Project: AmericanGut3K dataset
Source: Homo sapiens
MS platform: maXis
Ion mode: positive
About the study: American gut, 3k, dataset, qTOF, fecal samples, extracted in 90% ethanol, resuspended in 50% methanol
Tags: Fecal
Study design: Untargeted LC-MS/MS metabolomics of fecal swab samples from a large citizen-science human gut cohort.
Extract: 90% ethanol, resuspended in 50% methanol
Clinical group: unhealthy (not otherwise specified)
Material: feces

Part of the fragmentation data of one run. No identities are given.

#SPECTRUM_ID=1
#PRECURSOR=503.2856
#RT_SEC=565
# m/z (Th)	rel. int.
185.1536	7
191.0742	6
261.8908	5
267.1620	8
370.3449	5
399.2445	6
457.2901	7
485.3431	5
501.3617	17
503.2897	100

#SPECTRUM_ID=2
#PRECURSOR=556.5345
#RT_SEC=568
# m/z (Th)	rel. int.
87.0448	36
124.0897	14
284.2990	30
538.5152	35
539.5215	20
553.3148	15
553.8531	28
554.4232	26
554.8473	16
556.5316	100

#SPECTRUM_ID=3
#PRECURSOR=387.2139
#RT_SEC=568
# m/z (Th)	rel. int.
109.0631	26
136.1203	21
193.1777	25
285.2559	18
331.2633	17
339.3447	23
341.1816	24
385.2602	57
385.2981	76
385.3454	100

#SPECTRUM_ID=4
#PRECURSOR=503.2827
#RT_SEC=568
# m/z (Th)	rel. int.
97.1031	6
374.0757	5
457.2723	11
458.2726	9
472.1732	8
486.3487	6
487.2710	5
501.3116	16
501.3769	9
503.2846	100

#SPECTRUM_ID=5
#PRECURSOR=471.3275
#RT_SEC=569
# m/z (Th)	rel. int.
130.0774	5
165.0920	5
213.7826	7
368.0488	4
407.0278	5
411.3137	6
437.4380	7
443.3000	4
469.2277	4
471.3301	100

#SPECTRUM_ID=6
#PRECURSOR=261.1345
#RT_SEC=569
# m/z (Th)	rel. int.
90.9828	6
116.9925	4
189.0830	4
231.0253	3
232.8511	3
261.1328	100

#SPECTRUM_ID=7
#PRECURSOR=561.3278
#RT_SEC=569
# m/z (Th)	rel. int.
108.0859	10
282.2837	19
299.3058	8
310.3108	13
469.3157	9
515.3225	8
544.5138	8
559.3790	100
559.5179	41
561.3327	78

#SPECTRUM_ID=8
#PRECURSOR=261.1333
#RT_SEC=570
# m/z (Th)	rel. int.
90.9803	5
261.1326	100

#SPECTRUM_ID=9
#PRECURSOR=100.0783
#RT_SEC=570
# m/z (Th)	rel. int.
98.9843	5
99.0563	15
100.0765	100

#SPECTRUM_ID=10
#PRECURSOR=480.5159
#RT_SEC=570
# m/z (Th)	rel. int.
98.9831	94
117.0879	100
175.1469	63
196.0217	69
256.2662	63
283.1831	74
297.1779	77
312.1234	74
315.0782	66
419.2343	80

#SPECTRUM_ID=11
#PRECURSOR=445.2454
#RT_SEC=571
# m/z (Th)	rel. int.
81.0326	16
123.1184	18
169.1026	27
229.1254	17
341.1965	41
399.2365	77
400.2497	23
402.2358	22
443.2955	78
443.3333	100

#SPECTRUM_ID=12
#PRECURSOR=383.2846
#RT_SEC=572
# m/z (Th)	rel. int.
85.1021	51
88.0493	63
95.0847	53
121.0996	63
142.1290	63
196.9980	65
203.1305	71
223.2145	57
338.2910	100
381.3188	65

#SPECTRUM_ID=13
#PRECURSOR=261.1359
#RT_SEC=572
# m/z (Th)	rel. int.
124.9663	3
191.9040	3
250.0252	5
261.1337	100

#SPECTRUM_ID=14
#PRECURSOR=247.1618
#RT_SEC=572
# m/z (Th)	rel. int.
124.0873	100
148.0883	12
189.1093	5
206.1405	14

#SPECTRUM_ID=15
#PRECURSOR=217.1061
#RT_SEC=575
# m/z (Th)	rel. int.
175.1319	8
175.1870	7
217.1054	100

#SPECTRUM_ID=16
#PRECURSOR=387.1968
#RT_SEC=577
# m/z (Th)	rel. int.
133.0839	3
199.0982	4
223.0731	4
248.2323	3
283.0762	3
341.1989	14
342.1999	4
385.2626	24
385.2955	14
387.1999	100

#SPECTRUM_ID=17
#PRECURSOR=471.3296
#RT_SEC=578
# m/z (Th)	rel. int.
112.0401	4
197.0988	8
239.1477	5
285.8345	9
368.0293	6
411.1960	5
468.3533	8
468.5195	5
469.3803	5
471.3286	100

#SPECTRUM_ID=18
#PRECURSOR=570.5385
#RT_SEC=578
# m/z (Th)	rel. int.
283.2631	12
283.2891	10
284.2969	21
285.2956	15
552.5042	11
552.5426	28
553.5286	10
567.5627	19
568.5692	10
570.5444	100

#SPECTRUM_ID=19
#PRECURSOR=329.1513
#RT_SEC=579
# m/z (Th)	rel. int.
90.9784	83
159.1128	85
222.8609	58
282.2737	100
287.0555	71
292.0770	67
305.9269	54
313.2178	96
327.2701	58
327.3940	67

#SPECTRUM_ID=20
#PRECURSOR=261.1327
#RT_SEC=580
# m/z (Th)	rel. int.
91.9789	12
103.0564	6
133.0614	9
162.0982	5
217.1119	9
225.0476	6
242.8880	9
245.1537	5
246.9059	4
261.1313	100

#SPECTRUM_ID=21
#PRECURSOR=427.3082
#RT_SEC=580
# m/z (Th)	rel. int.
90.9776	5
148.0919	4
165.0912	12
167.0722	4
230.2525	7
258.9609	4
359.0637	5
399.3142	5
425.2881	7
427.3042	100

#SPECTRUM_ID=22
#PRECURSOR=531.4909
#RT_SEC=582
# m/z (Th)	rel. int.
80.9483	5
101.0773	5
119.0911	5
225.9217	9
231.2036	5
381.8083	6
528.9774	7
529.3258	8
529.3871	6
531.4893	100

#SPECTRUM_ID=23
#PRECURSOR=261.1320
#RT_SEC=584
# m/z (Th)	rel. int.
133.1031	6
167.1871	5
204.0974	4
243.1074	3
244.0572	3
259.2399	3
261.1321	100

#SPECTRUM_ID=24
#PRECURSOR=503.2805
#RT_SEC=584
# m/z (Th)	rel. int.
145.9972	8
333.0997	6
334.9747	9
353.1908	9
432.9969	6
457.2776	23
458.2801	6
463.2252	10
501.3312	13
503.2846	100

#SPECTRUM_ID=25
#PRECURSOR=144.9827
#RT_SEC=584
# m/z (Th)	rel. int.
121.9665	100
131.9606	17
144.9851	19

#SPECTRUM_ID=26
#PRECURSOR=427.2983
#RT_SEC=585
# m/z (Th)	rel. int.
81.0711	6
87.0455	7
90.9769	17
117.0674	8
254.3011	7
266.9684	7
383.2801	8
425.2362	6
425.2942	12
427.3027	100

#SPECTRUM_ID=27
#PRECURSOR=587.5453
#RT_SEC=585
# m/z (Th)	rel. int.
80.9476	19
82.9449	13
190.9034	16
562.8484	11
584.3918	26
585.2949	13
585.3224	12
585.3920	16
585.5834	11
587.5494	100

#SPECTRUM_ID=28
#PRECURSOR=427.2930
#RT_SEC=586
# m/z (Th)	rel. int.
90.9768	100
96.9240	32
171.1340	30
190.9010	46
239.1539	30
262.1445	32
297.1155	61
360.9453	41
381.2733	33
425.2501	46

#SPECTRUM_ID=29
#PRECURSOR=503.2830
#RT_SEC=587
# m/z (Th)	rel. int.
90.9773	7
163.9061	3
266.2809	4
284.2998	4
334.9668	5
339.1753	3
400.2018	3
457.2907	4
501.3368	13
503.2833	100

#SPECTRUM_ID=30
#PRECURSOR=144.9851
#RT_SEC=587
# m/z (Th)	rel. int.
121.9665	100
122.9613	6
123.9624	4
131.9608	27
144.9835	33
